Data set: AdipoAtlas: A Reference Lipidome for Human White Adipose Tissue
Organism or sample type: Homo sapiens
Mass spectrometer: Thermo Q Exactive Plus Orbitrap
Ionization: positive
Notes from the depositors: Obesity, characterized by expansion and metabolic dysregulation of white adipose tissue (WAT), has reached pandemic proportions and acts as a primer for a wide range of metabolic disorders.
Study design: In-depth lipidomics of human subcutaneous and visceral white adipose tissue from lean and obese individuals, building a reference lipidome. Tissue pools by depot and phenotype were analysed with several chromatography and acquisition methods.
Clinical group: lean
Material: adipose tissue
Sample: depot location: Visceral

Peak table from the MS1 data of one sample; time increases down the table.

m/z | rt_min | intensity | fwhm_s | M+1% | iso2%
146.980 | 21.20 | 3.1e6 | 4 | - | -
149.023 | 21.20 | 2.9e6 | 54 | - | -
226.951 | 21.20 | 2.5e6 | 50 | 5 | -
164.013 | 21.22 | 1.1e6 | 81 | - | -
852.683 | 21.22 | 6.2e5 | 18 | - | -
121.122 | 21.23 | 1.1e6 | 74 | - | -
219.174 | 21.23 | 9.0e5 | 39 | - | -
214.095 | 21.29 | 1.8e6 | 20 | - | -
620.634 | 21.30 | 5.1e6 | 9 | 44 | 11
146.980 | 21.30 | 3.2e6 | 3 | - | -
642.615 | 21.30 | 2.2e6 | 9 | 47 | 12
841.715 | 21.30 | 1.5e6 | 16 | 59 | 18
834.678 | 21.31 | 1.4e6 | 11 | 51 | 15
854.699 | 21.31 | 1.4e6 | 13 | 58 | 21
802.667 | 21.31 | 1.4e6 | 19 | 49 | 13
863.697 | 21.31 | 5.7e5 | 11 | 52 | -
118.065 | 21.34 | 1.8e6 | 3 | - | -
214.084 | 21.36 | 1.9e6 | 9 | - | -
214.085 | 21.37 | 2.5e6 | 6 | - | -
776.652 | 21.38 | 5.9e5 | 16 | - | -
803.699 | 21.39 | 6.5e5 | 12 | - | -
141.000 | 21.39 | 5.8e6 | 4 | - | -
212.074 | 21.39 | 2.4e6 | 82 | - | -
118.065 | 21.39 | 1.9e6 | 7 | - | -
159.030 | 21.39 | 1.2e6 | 8 | - | -
818.709 | 21.41 | 1.3e6 | 13 | - | -
184.073 | 21.41 | 1.3e6 | 8 | 9 | -
146.980 | 21.43 | 3.0e6 | 3 | - | -
838.183 | 21.44 | 1.1e6 | 9 | 24 | -
905.668 | 21.45 | 2.9e6 | 19 | 60 | -
853.655 | 21.45 | 1.2e6 | 12 | 50 | -
184.073 | 21.45 | 1.1e6 | 4 | - | -
973.656 | 21.46 | 5.9e5 | 17 | 55 | -
177.055 | 21.47 | 3.0e6 | 80 | - | -
159.030 | 21.47 | 1.2e6 | 13 | - | -
214.095 | 21.48 | 1.5e6 | 6 | - | -
214.085 | 21.49 | 1.9e6 | 5 | - | -
146.980 | 21.50 | 3.0e6 | 6 | - | -
184.073 | 21.52 | 8.4e5 | 9 | - | -
101.079 | 21.52 | 7.2e5 | 223 | - | -
177.055 | 21.57 | 2.9e6 | 3 | - | -
214.097 | 21.58 | 7.4e5 | 3 | - | -
145.017 | 21.58 | 8.5e5 | 237 | - | -
659.614 | 21.58 | 8.0e5 | 10 | 28 | -
699.589 | 21.58 | 6.8e5 | 10 | 39 | -
212.074 | 21.61 | 2.5e6 | 34 | - | -
658.610 | 21.61 | 1.6e6 | 10 | - | -
636.629 | 21.61 | 1.0e6 | 11 | - | -
149.023 | 21.62 | 2.8e6 | 4 | - | -
214.084 | 21.62 | 1.9e6 | 16 | - | -
146.980 | 21.63 | 3.4e6 | 6 | - | -
141.000 | 21.65 | 5.7e6 | 13 | - | -
214.084 | 21.65 | 2.0e6 | 20 | - | -
215.089 | 21.65 | 1.8e6 | 37 | - | -
214.096 | 21.66 | 1.4e6 | 4 | - | -
668.618 | 21.67 | 8.6e5 | 11 | - | -
673.574 | 21.69 | 1.5e6 | 10 | - | -
214.095 | 21.71 | 1.7e6 | 3 | - | -
146.980 | 21.71 | 3.2e6 | 6 | - | -
674.576 | 21.71 | 6.4e5 | 10 | 26 | -
118.065 | 21.73 | 2.0e6 | 11 | - | -
214.095 | 21.73 | 1.3e6 | 5 | - | -
114.092 | 21.74 | 1.7e6 | 6 | - | -
656.631 | 21.76 | 4.1e6 | 10 | 50 | 10
647.558 | 21.76 | 1.2e6 | 11 | 37 | 11
164.013 | 21.76 | 1.1e6 | 114 | - | -
741.600 | 21.76 | 7.7e5 | 15 | 42 | -
672.605 | 21.77 | 7.2e5 | 10 | 47 | 13
146.980 | 21.78 | 2.8e6 | 2 | - | -
214.095 | 21.82 | 1.4e6 | 6 | - | -
146.980 | 21.83 | 2.9e6 | 6 | - | -
103.956 | 21.83 | 1.1e6 | 26 | - | -
736.644 | 21.83 | 7.4e5 | 15 | - | -
710.629 | 21.83 | 6.1e5 | 11 | 62 | -
715.584 | 21.83 | 6.0e5 | 10 | 47 | 15
118.065 | 21.89 | 1.9e6 | 3 | - | -
159.011 | 21.90 | 2.6e6 | 114 | - | -
214.085 | 21.91 | 1.5e6 | 4 | - | -
817.714 | 21.91 | 1.0e6 | 15 | 71 | 22
895.735 | 21.91 | 5.9e5 | 30 | 63 | -
114.092 | 21.92 | 1.7e6 | 9 | - | -
199.189 | 21.93 | 1.9e6 | 50 | 6 | -
102.092 | 21.94 | 3.0e6 | 15 | - | -
829.715 | 21.94 | 1.1e6 | 31 | 61 | -
214.085 | 21.96 | 2.2e6 | 27 | - | -
146.980 | 21.96 | 3.0e6 | 3 | - | -
214.097 | 21.96 | 5.7e5 | 9 | - | -
137.060 | 21.98 | 6.2e5 | 6 | - | -
141.000 | 22.00 | 5.7e6 | 8 | - | -
827.688 | 22.02 | 2.0e6 | 10 | 66 | 17
403.357 | 22.03 | 4.3e6 | 10 | 30 | 4
672.626 | 22.03 | 4.1e6 | 9 | 47 | 13
650.644 | 22.03 | 2.7e6 | 9 | 43 | 13
632.633 | 22.03 | 1.2e6 | 7 | 39 | -
137.060 | 22.03 | 8.5e5 | 6 | - | -
114.092 | 22.03 | 1.7e6 | 6 | - | -
199.189 | 22.03 | 1.6e6 | 3 | - | -
699.595 | 22.08 | 1.7e6 | 9 | 49 | -
721.577 | 22.08 | 1.7e6 | 10 | 43 | -
146.980 | 22.09 | 2.9e6 | 12 | - | -
288.922 | 22.15 | 1.1e6 | 120 | - | -
216.923 | 22.15 | 9.1e5 | 36 | - | -
223.096 | 22.16 | 1.7e6 | 108 | - | -
103.956 | 22.20 | 1.0e6 | 80 | - | -
220.934 | 22.22 | 7.0e5 | 128 | - | -
141.000 | 22.22 | 5.8e6 | 10 | - | -
170.066 | 22.22 | 6.5e5 | 271 | - | -
149.023 | 22.23 | 3.2e6 | 43 | - | -
102.092 | 22.24 | 3.2e6 | 35 | - | -
856.715 | 22.24 | 8.0e5 | 29 | 63 | -
897.751 | 22.25 | 1.0e6 | 12 | 70 | -
871.735 | 22.25 | 6.8e5 | 12 | 67 | 19
114.092 | 22.29 | 1.9e6 | 28 | - | -
146.980 | 22.30 | 2.8e6 | 11 | - | -
199.189 | 22.30 | 1.8e6 | 27 | - | -
214.096 | 22.32 | 1.7e6 | 4 | - | -
976.778 | 22.34 | 6.4e5 | 12 | - | -
159.011 | 22.37 | 3.1e6 | 66 | - | -
118.065 | 22.37 | 1.9e6 | 25 | - | -
141.000 | 22.38 | 5.7e6 | 5 | - | -
215.089 | 22.38 | 1.7e6 | 28 | - | -
214.095 | 22.38 | 1.6e6 | 10 | 11 | -
214.085 | 22.38 | 1.6e6 | 4 | - | -
664.660 | 22.40 | 4.9e6 | 9 | 50 | 12
646.649 | 22.40 | 1.5e6 | 8 | 49 | 16
712.645 | 22.40 | 9.4e5 | 9 | 53 | -
702.616 | 22.40 | 8.0e5 | 10 | 41 | -
717.600 | 22.40 | 7.3e5 | 9 | 46 | -
830.699 | 22.40 | 5.5e5 | 30 | - | -
738.660 | 22.41 | 2.1e6 | 11 | 52 | 12
759.589 | 22.41 | 6.1e5 | 13 | 44 | 20
214.084 | 22.43 | 2.0e6 | 12 | - | -
212.074 | 22.44 | 2.5e6 | 31 | - | -
743.615 | 22.45 | 1.7e6 | 11 | 52 | -
764.676 | 22.46 | 2.3e6 | 15 | - | -
121.122 | 22.46 | 1.5e6 | 78 | - | -
214.095 | 22.47 | 1.4e6 | 7 | - | -
146.980 | 22.48 | 2.7e6 | 8 | - | -
785.605 | 22.48 | 8.0e5 | 14 | - | -
811.620 | 22.48 | 6.7e5 | 12 | - | -
769.631 | 22.50 | 2.2e6 | 15 | 49 | -
795.646 | 22.50 | 1.9e6 | 15 | 54 | -
790.691 | 22.50 | 1.8e6 | 13 | 53 | 14
765.679 | 22.50 | 1.2e6 | 15 | 27 | -
216.923 | 22.50 | 1.0e6 | 22 | - | -
141.000 | 22.52 | 5.4e6 | 3 | - | -
226.951 | 22.53 | 4.0e6 | 62 | - | -
118.065 | 22.54 | 1.9e6 | 7 | - | -
141.000 | 22.55 | 5.7e6 | 3 | - | -
232.119 | 22.55 | 1.2e6 | 228 | - | -
199.189 | 22.56 | 1.7e6 | 7 | - | -
214.084 | 22.58 | 2.0e6 | 13 | - | -
141.000 | 22.60 | 5.6e6 | 4 | - | -
827.688 | 22.60 | 2.3e6 | 9 | 60 | 14
403.357 | 22.61 | 2.7e6 | 10 | 26 | -
816.706 | 22.61 | 1.4e6 | 17 | 53 | -
821.662 | 22.61 | 1.3e6 | 15 | - | -
114.092 | 22.64 | 1.8e6 | 9 | - | -
822.665 | 22.65 | 9.1e5 | 13 | - | -
160.023 | 22.68 | 9.0e5 | 135 | - | -
146.980 | 22.70 | 2.3e6 | 4 | - | -
114.092 | 22.71 | 1.8e6 | 4 | - | -
158.154 | 22.73 | 1.0e6 | 18 | - | -
158.964 | 22.73 | 1.0e6 | 90 | - | -
216.923 | 22.74 | 1.2e6 | 56 | - | -
842.722 | 22.74 | 6.3e5 | 13 | - | -
102.092 | 22.75 | 4.2e6 | 9 | - | -
114.092 | 22.75 | 1.8e6 | 3 | - | -
847.678 | 22.75 | 8.1e5 | 10 | 66 | 21
146.980 | 22.76 | 2.3e6 | 2 | - | -
880.717 | 22.78 | 5.9e5 | 7 | 58 | 26
146.980 | 22.79 | 2.1e6 | 3 | - | -
114.092 | 22.80 | 2.0e6 | 7 | - | -
102.128 | 22.80 | 7.8e5 | 328 | - | -
899.767 | 22.81 | 6.9e5 | 11 | - | -
118.065 | 22.83 | 1.9e6 | 9 | - | -
430.914 | 22.83 | 9.1e5 | 104 | - | -
146.980 | 22.85 | 2.2e6 | 3 | - | -
177.055 | 22.86 | 3.7e6 | 121 | - | -
149.023 | 22.86 | 3.2e6 | 13 | - | -
214.095 | 22.86 | 1.7e6 | 18 | - | -
236.071 | 22.87 | 2.6e6 | 36 | - | -
214.085 | 22.87 | 1.9e6 | 6 | - | -
362.926 | 22.87 | 9.0e5 | 114 | - | -
252.045 | 22.87 | 6.1e5 | 23 | - | -
214.084 | 22.90 | 2.3e6 | 11 | - | -
118.065 | 22.91 | 1.8e6 | 3 | - | -
677.551 | 22.92 | 8.8e5 | 7 | 40 | 10
591.496 | 22.92 | 8.4e5 | 37 | - | -
672.595 | 22.92 | 7.4e5 | 9 | 46 | -
868.738 | 22.92 | 6.3e5 | 21 | - | -
577.480 | 22.92 | 5.8e5 | 24 | - | -
146.980 | 22.92 | 2.2e6 | 5 | - | -
226.951 | 22.95 | 4.3e6 | 40 | - | -
118.065 | 22.96 | 1.7e6 | 3 | - | -
146.980 | 22.97 | 2.3e6 | 15 | - | -
279.159 | 22.97 | 1.2e6 | 501 | - | -
149.023 | 22.98 | 3.1e6 | 16 | 11 | -
873.693 | 22.98 | 6.5e5 | 18 | - | -
102.092 | 22.98 | 3.5e6 | 5 | - | -
223.096 | 22.99 | 1.9e6 | 136 | - | -
215.089 | 22.99 | 1.9e6 | 36 | - | -
114.092 | 22.99 | 1.8e6 | 8 | - | -
212.074 | 23.00 | 2.5e6 | 33 | - | -
788.624 | 23.02 | 5.7e5 | 9 | 23 | -
214.084 | 23.05 | 2.3e6 | 12 | - | -
118.065 | 23.05 | 1.8e6 | 7 | - | -
797.662 | 23.05 | 4.8e6 | 14 | 60 | -
771.646 | 23.05 | 4.2e6 | 9 | 51 | 16
813.636 | 23.05 | 1.4e6 | 15 | 58 | -
787.620 | 23.05 | 1.2e6 | 9 | - | -
125.986 | 23.05 | 6.7e5 | 5 | - | -
746.634 | 23.05 | 5.8e5 | 9 | - | -
114.092 | 23.08 | 1.8e6 | 6 | - | -
214.095 | 23.10 | 1.9e6 | 6 | - | -
740.675 | 23.11 | 2.7e6 | 8 | 49 | 14
839.652 | 23.11 | 1.5e6 | 13 | - | -
745.631 | 23.11 | 1.1e6 | 9 | - | -
799.669 | 23.11 | 7.3e5 | 13 | 24 | -
214.085 | 23.12 | 2.3e6 | 13 | - | -
144.982 | 23.14 | 4.3e6 | 31 | - | -
125.986 | 23.14 | 7.6e5 | 43 | - | -
824.681 | 23.15 | 3.4e6 | 12 | 28 | -
840.655 | 23.15 | 9.6e5 | 11 | 31 | -
158.964 | 23.15 | 9.3e5 | 10 | - | -
844.738 | 23.16 | 5.3e6 | 15 | 58 | -
141.000 | 23.17 | 5.6e6 | 4 | - | -
159.030 | 23.17 | 1.1e6 | 3 | 11 | -
214.095 | 23.18 | 1.7e6 | 10 | - | -
102.092 | 23.19 | 3.5e6 | 5 | - | -
214.085 | 23.20 | 2.1e6 | 6 | - | -
160.023 | 23.20 | 9.7e5 | 22 | - | -
214.084 | 23.22 | 2.1e6 | 11 | - | -
146.980 | 23.23 | 1.9e6 | 5 | 7 | -
804.780 | 23.23 | 5.8e5 | 9 | 64 | 22
846.744 | 23.24 | 1.0e6 | 15 | - | -
849.693 | 23.25 | 4.2e6 | 15 | 56 | 19
118.065 | 23.25 | 1.8e6 | 5 | - | -
865.667 | 23.25 | 1.2e6 | 15 | 61 | -
158.154 | 23.25 | 1.1e6 | 170 | - | -
891.683 | 23.25 | 9.4e5 | 16 | - | -
149.023 | 23.27 | 3.2e6 | 22 | - | -
214.085 | 23.27 | 2.5e6 | 5 | - | -
871.757 | 23.29 | 2.3e6 | 17 | - | -
892.686 | 23.29 | 6.2e5 | 17 | - | -
214.095 | 23.30 | 1.8e6 | 20 | - | -
146.980 | 23.31 | 1.9e6 | 3 | - | -
896.769 | 23.32 | 2.9e6 | 23 | 62 | -
894.754 | 23.32 | 7.7e5 | 11 | 67 | -
870.754 | 23.33 | 3.9e6 | 17 | - | -
901.725 | 23.33 | 2.1e6 | 15 | 65 | -
917.699 | 23.33 | 7.1e5 | 15 | 52 | -
419.352 | 23.33 | 6.7e5 | 5 | 25 | -
857.698 | 23.33 | 6.7e5 | 8 | 47 | -
899.709 | 23.33 | 6.6e5 | 8 | 73 | -
875.709 | 23.36 | 2.9e6 | 19 | - | -
785.662 | 23.36 | 6.1e5 | 11 | - | -
806.722 | 23.37 | 1.2e6 | 11 | 59 | -
781.710 | 23.37 | 5.6e5 | 9 | 35 | -
214.085 | 23.38 | 1.9e6 | 9 | - | -
780.707 | 23.39 | 8.5e5 | 11 | - | -
876.712 | 23.40 | 1.8e6 | 17 | 35 | -
146.980 | 23.40 | 1.7e6 | 4 | - | -
832.738 | 23.40 | 1.1e6 | 9 | 62 | 16
226.951 | 23.41 | 4.0e6 | 19 | - | -
102.092 | 23.41 | 2.9e6 | 5 | - | -
920.769 | 23.41 | 9.4e5 | 7 | 66 | -
811.678 | 23.41 | 9.2e5 | 10 | - | -
925.725 | 23.41 | 8.2e5 | 6 | 58 | -
837.694 | 23.41 | 7.9e5 | 10 | 60 | 25
218.084 | 23.44 | 8.3e5 | 396 | - | -
214.084 | 23.46 | 2.6e6 | 10 | - | -
102.092 | 23.46 | 2.0e6 | 3 | - | -
118.065 | 23.46 | 1.8e6 | 9 | - | -
158.964 | 23.46 | 1.0e6 | 19 | - | -
114.092 | 23.48 | 1.6e6 | 5 | - | -
159.030 | 23.48 | 1.3e6 | 2 | - | -
927.740 | 23.49 | 7.4e5 | 12 | - | -
858.753 | 23.49 | 6.6e5 | 13 | 57 | -
212.074 | 23.50 | 2.6e6 | 38 | - | -
102.092 | 23.50 | 2.5e6 | 3 | - | -
705.582 | 23.50 | 8.8e5 | 5 | 55 | 9
159.011 | 23.52 | 3.1e6 | 9 | - | -
214.085 | 23.52 | 2.3e6 | 3 | - | -
159.030 | 23.52 | 1.3e6 | 3 | - | -
215.089 | 23.54 | 2.0e6 | 28 | - | -
146.980 | 23.55 | 1.6e6 | 11 | - | -
118.065 | 23.56 | 1.9e6 | 7 | - | -
700.626 | 23.56 | 1.8e6 | 8 | 51 | 10
841.667 | 23.56 | 1.6e6 | 10 | - | -
1152.892 | 23.56 | 6.8e5 | 9 | 71 | 25
159.030 | 23.57 | 1.5e6 | 4 | - | -
799.678 | 23.58 | 3.9e6 | 9 | 53 | -
922.785 | 23.58 | 2.7e6 | 8 | 61 | -
842.670 | 23.58 | 9.5e5 | 13 | 24 | -
419.352 | 23.58 | 7.5e5 | 7 | 29 | -
815.652 | 23.58 | 7.4e5 | 8 | 54 | -
114.092 | 23.62 | 1.5e6 | 4 | - | -
160.023 | 23.62 | 9.8e5 | 27 | - | -
801.684 | 23.62 | 5.7e5 | 10 | - | -
773.662 | 23.63 | 6.8e5 | 10 | 66 | -
214.095 | 23.64 | 1.8e6 | 17 | - | -
768.707 | 23.65 | 5.1e6 | 9 | 55 | 15
214.085 | 23.67 | 2.3e6 | 11 | - | -
118.065 | 23.68 | 1.6e6 | 4 | - | -
212.074 | 23.69 | 2.4e6 | 4 | - | -
102.092 | 23.69 | 3.5e6 | 3 | - | -
867.683 | 23.69 | 1.3e6 | 16 | 66 | -
900.790 | 23.70 | 2.9e6 | 8 | - | -
901.797 | 23.75 | 6.4e5 | 8 | - | -
118.065 | 23.75 | 2.0e6 | 8 | - | -
199.189 | 23.76 | 1.6e6 | 4 | - | -
102.092 | 23.77 | 2.9e6 | 3 | - | -
875.779 | 23.77 | 1.1e6 | 15 | - | -
903.740 | 23.78 | 4.3e6 | 9 | 64 | 22
893.699 | 23.78 | 1.7e6 | 10 | 64 | 20
114.092 | 23.78 | 1.7e6 | 4 | - | -
919.714 | 23.78 | 9.4e5 | 13 | 65 | -
948.800 | 23.78 | 8.1e5 | 9 | 71 | -
141.000 | 23.80 | 5.7e6 | 3 | - | -
146.980 | 23.80 | 1.4e6 | 9 | - | -
101.079 | 23.81 | 6.6e5 | 24 | - | -
102.092 | 23.81 | 3.1e6 | 5 | - | -
159.011 | 23.82 | 3.0e6 | 5 | - | -
214.084 | 23.82 | 2.3e6 | 9 | - | -
834.754 | 23.84 | 4.2e6 | 12 | - | -
922.785 | 23.84 | 2.4e6 | 9 | 65 | -
927.740 | 23.84 | 1.2e6 | 9 | - | -
836.759 | 23.84 | 7.4e5 | 11 | - | -
114.092 | 23.85 | 1.8e6 | 5 | - | -
214.084 | 23.86 | 2.2e6 | 13 | - | -
214.085 | 23.87 | 2.1e6 | 7 | - | -
928.743 | 23.88 | 7.4e5 | 9 | - | -
860.769 | 23.88 | 3.2e6 | 10 | 58 | 18
808.738 | 23.88 | 2.8e6 | 9 | 49 | -
835.757 | 23.88 | 2.3e6 | 11 | - | -
839.709 | 23.88 | 1.7e6 | 10 | 58 | -
886.785 | 23.88 | 1.1e6 | 12 | 71 | 27
813.694 | 23.88 | 1.0e6 | 9 | 53 | 28
896.769 | 23.88 | 5.4e5 | 9 | - | -
149.023 | 23.89 | 2.8e6 | 16 | - | -
118.065 | 23.89 | 1.7e6 | 8 | - | -
782.722 | 23.90 | 8.3e5 | 16 | - | -
141.000 | 23.92 | 5.8e6 | 5 | - | -
214.095 | 23.92 | 1.8e6 | 6 | 9 | -
146.980 | 23.92 | 1.4e6 | 6 | - | -
177.055 | 23.93 | 3.3e6 | 29 | - | -
891.740 | 23.93 | 6.8e5 | 10 | - | -
149.023 | 23.94 | 2.8e6 | 11 | - | -
114.092 | 23.94 | 1.7e6 | 6 | - | -
865.725 | 23.94 | 1.5e6 | 9 | 67 | -
212.074 | 23.95 | 2.5e6 | 30 | - | -
159.011 | 23.96 | 3.2e6 | 17 | - | -
929.756 | 23.96 | 2.8e6 | 7 | 64 | 21
950.816 | 23.96 | 1.1e6 | 12 | - | -
955.772 | 23.96 | 8.6e5 | 5 | 70 | 20
945.730 | 23.96 | 8.0e5 | 6 | 67 | -
216.094 | 23.98 | 1.3e6 | 488 | - | -
160.023 | 23.98 | 9.4e5 | 9 | - | -
102.092 | 23.99 | 2.1e6 | 2 | - | -
114.092 | 24.00 | 1.6e6 | 19 | - | -
951.819 | 24.00 | 7.5e5 | 13 | - | -
924.800 | 24.02 | 5.1e6 | 10 | - | -
102.092 | 24.05 | 2.3e6 | 7 | - | -
925.804 | 24.07 | 3.4e6 | 10 | - | -
1180.923 | 24.07 | 9.4e5 | 7 | 64 | 29
869.698 | 24.07 | 1.8e6 | 11 | 66 | 18
159.030 | 24.09 | 1.3e6 | 8 | - | -
118.065 | 24.10 | 1.5e6 | 3 | - | -
575.503 | 24.10 | 5.6e5 | 12 | - | -
149.023 | 24.11 | 2.6e6 | 5 | - | -
905.756 | 24.14 | 4.5e6 | 20 | 63 | -
827.709 | 24.14 | 3.5e6 | 13 | - | -
100.088 | 24.14 | 2.2e6 | 6 | - | -
100.199 | 24.14 | 1.5e6 | 6 | - | -
549.487 | 24.14 | 9.9e5 | 8 | 32 | -
100.087 | 24.14 | 8.7e5 | 6 | - | -
928.828 | 24.14 | 8.2e5 | 22 | - | -
921.730 | 24.14 | 7.7e5 | 18 | - | -
214.095 | 24.16 | 2.1e6 | 13 | - | -
829.715 | 24.16 | 7.3e5 | 11 | 19 | -
843.682 | 24.16 | 6.7e5 | 10 | - | -
118.065 | 24.19 | 1.8e6 | 6 | - | -
100.088 | 24.20 | 2.1e6 | 4 | - | -
828.712 | 24.20 | 2.0e6 | 13 | - | -
907.762 | 24.20 | 1.1e6 | 11 | - | -
523.472 | 24.20 | 7.7e5 | 10 | - | -
102.092 | 24.20 | 2.9e6 | 4 | - | -
801.694 | 24.20 | 9.4e5 | 10 | 44 | -
232.119 | 24.24 | 1.3e6 | 205 | - | -
160.023 | 24.25 | 9.7e5 | 13 | - | -
118.065 | 24.26 | 1.8e6 | 6 | - | -
926.816 | 24.28 | 3.0e6 | 20 | - | -
895.714 | 24.29 | 2.0e6 | 23 | 63 | 19
212.074 | 24.30 | 2.5e6 | 5 | - | -
121.122 | 24.32 | 2.1e6 | 109 | - | -
101.079 | 24.32 | 7.1e5 | 76 | - | -
922.734 | 24.32 | 5.4e5 | 17 | - | -
214.084 | 24.33 | 2.2e6 | 35 | - | -
160.023 | 24.33 | 9.1e5 | 5 | - | -
